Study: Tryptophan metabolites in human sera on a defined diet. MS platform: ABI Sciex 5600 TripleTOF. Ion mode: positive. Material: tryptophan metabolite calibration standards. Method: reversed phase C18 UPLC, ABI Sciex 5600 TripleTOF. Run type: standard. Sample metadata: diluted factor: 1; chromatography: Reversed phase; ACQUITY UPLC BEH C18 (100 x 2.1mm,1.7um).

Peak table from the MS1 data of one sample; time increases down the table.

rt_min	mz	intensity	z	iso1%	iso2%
2.42	297.294	3.7e2	-	-	-
2.42	94.974	3.5e2	-	-	-
2.42	243.914	3.4e2	-	-	-
2.42	130.062	3.3e2	-	-	-
2.42	391.332	3.3e2	1	38	-
2.42	220.207	3.3e2	-	-	-
2.42	196.934	2.9e2	-	-	-
2.42	465.504	2.9e2	-	-	-
2.42	271.296	2.7e2	-	-	-
2.42	369.360	2.6e2	-	-	-
2.42	209.966	2.6e2	-	-	-
2.42	219.921	2.6e2	-	-	-
2.42	225.985	2.5e2	-	-	-
2.42	383.343	2.4e2	-	-	-
2.42	235.197	2.4e2	-	-	-
2.42	90.955	2.4e2	-	-	-
2.46	144.095	4.6e4	1	15	-
2.46	161.124	2.4e3	1	14	4
2.46	143.646	5.8e2	-	-	-
2.46	115.064	3.9e2	-	-	-
2.46	59.053	3.8e2	-	-	-
2.57	180.085	5.1e2	-	-	-
2.69	217.130	4.1e2	-	-	-
2.84	353.362	7.2e2	-	-	-
2.84	126.978	4.8e2	-	-	-
2.84	149.107	4.0e2	-	-	-
2.84	167.934	3.6e2	-	-	-
2.84	127.052	3.2e2	-	-	-
2.84	275.923	3.2e2	-	-	-
2.84	128.982	3.1e2	-	-	-
2.84	465.506	3.1e2	-	-	-
2.84	135.958	2.9e2	-	-	-
2.84	303.921	2.8e2	-	-	-
2.99	162.071	2.0e3	-	-	-
3.07	188.091	1.6e4	-	-	-
3.07	205.120	8.7e3	-	-	-
3.07	144.095	9.1e2	-	-	-
3.07	160.092	2.4e2	-	-	-
3.22	171.015	2.6e2	-	-	-
3.22	195.142	2.4e2	-	-	-
